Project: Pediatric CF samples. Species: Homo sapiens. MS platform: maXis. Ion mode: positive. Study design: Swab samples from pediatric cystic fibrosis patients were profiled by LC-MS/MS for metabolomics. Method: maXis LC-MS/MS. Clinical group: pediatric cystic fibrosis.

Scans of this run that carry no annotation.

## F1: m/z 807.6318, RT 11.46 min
BEGIN PEAKS
- 807.6292 100
- 309.2769 9
- 310.2805 6
- 803.5614 5
- 89.0566 5
- 805.6434 5
- 525.3771 4
- 332.3163 4
- 311.2909 4
- 227.1926 3
- 438.3444 3
- 239.0623 3
- 526.3867 2
- 467.4011 2
- 529.4251 2
- 277.2090 2
- 192.1031 2
- 227.2305 2
END PEAKS

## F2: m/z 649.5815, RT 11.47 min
BEGIN PEAKS
- 337.1022 100
- 338.1028 15
- 447.2922 8
- 380.2421 6
- 438.2852 5
- 327.2233 5
- 621.4124 4
- 389.2462 4
- 505.3283 3
- 583.4681 3
- 496.3209 3
- 117.0882 3
- 563.3731 3
- 467.3018 3
- 301.2052 3
- 409.2613 2
- 410.2734 2
- 647.5444 2
END PEAKS

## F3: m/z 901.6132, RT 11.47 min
BEGIN PEAKS
- 337.1019 100
- 365.1333 28
- 587.5015 17
- 338.1059 16
- 585.4821 13
- 588.5046 8
- 586.4805 6
- 897.6923 5
- 366.1307 4
- 293.1401 4
- 283.2575 4
- 339.1241 3
- 899.7106 3
- 589.5172 3
- 367.1413 3
- 338.1495 2
- 679.4467 2
- 177.1105 2
END PEAKS

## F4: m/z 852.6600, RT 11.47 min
BEGIN PEAKS
- 852.6545 100
- 337.1036 30
- 534.4565 19
- 338.1039 16
- 533.4450 15
- 333.2731 13
- 535.4625 11
- 165.0897 10
- 569.3887 10
- 849.6570 9
- 310.2821 9
- 311.2873 8
- 309.2731 8
- 147.1185 8
- 162.1349 7
- 211.1323 7
- 111.1192 6
- 167.1379 6
END PEAKS

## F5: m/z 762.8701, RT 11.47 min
BEGIN PEAKS
- 117.0863 100
- 233.1680 88
- 175.1282 71
- 505.3304 60
- 389.2553 44
- 283.2563 43
- 409.2538 43
- 244.1666 43
- 563.3690 43
- 309.2788 41
- 737.4904 38
- 186.1226 38
- 331.2092 36
- 438.7832 35
- 447.2902 35
- 525.3517 34
- 622.4111 34
- 115.0710 34
END PEAKS

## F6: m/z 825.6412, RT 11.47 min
BEGIN PEAKS
- 825.6418 100
- 309.2743 16
- 310.2799 16
- 823.6500 16
- 613.5132 14
- 283.2601 13
- 823.5974 12
- 89.0585 12
- 264.2636 12
- 243.2240 11
- 262.1070 10
- 563.3792 10
- 215.1702 10
- 135.1146 9
- 585.4685 9
- 823.7296 9
- 539.3736 9
- 259.0888 9
END PEAKS

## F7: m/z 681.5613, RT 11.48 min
BEGIN PEAKS
- 681.5607 100
- 365.1327 99
- 337.1032 44
- 366.1350 41
- 338.1053 12
- 284.2638 9
- 328.2260 6
- 283.2601 5
- 610.4860 5
- 132.0985 4
- 613.5140 4
- 367.1521 4
- 243.0912 3
- 327.2264 3
- 401.2205 3
- 679.5464 2
- 611.4921 2
- 397.3489 2
END PEAKS

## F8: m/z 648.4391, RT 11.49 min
BEGIN PEAKS
- 337.1021 100
- 648.4432 26
- 338.1042 11
- 447.2904 11
- 505.3308 10
- 175.1303 10
- 496.3278 9
- 563.3761 9
- 389.2499 6
- 621.4165 6
- 646.5147 6
- 525.8487 5
- 438.7834 5
- 609.4857 5
- 215.1464 5
- 645.4981 4
- 233.1699 4
- 448.2961 4
END PEAKS

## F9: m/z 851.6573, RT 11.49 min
BEGIN PEAKS
- 851.6494 100
- 337.1018 53
- 338.1086 24
- 309.2741 16
- 533.4460 14
- 849.6730 14
- 310.2836 12
- 534.4596 11
- 333.2744 10
- 133.0808 9
- 535.4649 6
- 848.6815 6
- 289.1382 6
- 177.1098 5
- 265.2542 5
- 847.7068 5
- 413.2644 5
- 259.1024 5
END PEAKS

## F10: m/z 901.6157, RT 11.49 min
BEGIN PEAKS
- 337.1017 100
- 365.1338 24
- 338.1055 13
- 585.4822 11
- 587.4969 11
- 366.1358 10
- 588.4972 5
- 899.6884 5
- 586.4867 4
- 335.2202 3
- 557.4156 3
- 309.2791 3
- 897.6788 3
- 305.2363 3
- 513.3944 2
- 339.1060 2
- 205.1911 2
- 897.7267 2
END PEAKS

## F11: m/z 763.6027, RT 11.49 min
BEGIN PEAKS
- 763.6022 100
- 447.2941 20
- 481.3491 15
- 621.4129 11
- 283.2602 10
- 496.3241 9
- 679.4599 9
- 115.0689 9
- 737.5104 8
- 438.2910 7
- 291.2136 7
- 117.0865 6
- 325.2281 6
- 389.2598 6
- 622.4249 6
- 175.1300 5
- 116.0779 5
- 303.2033 5
END PEAKS

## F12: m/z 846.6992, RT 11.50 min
BEGIN PEAKS
- 337.1027 100
- 309.2756 67
- 533.4529 26
- 534.4524 12
- 338.1031 11
- 310.2793 9
- 339.1089 5
- 547.4120 5
- 283.1778 5
- 205.1845 5
- 133.0823 4
- 311.2801 4
- 682.6258 4
- 664.6339 4
- 108.0797 4
- 445.7704 3
- 159.1133 3
- 320.1840 3
END PEAKS
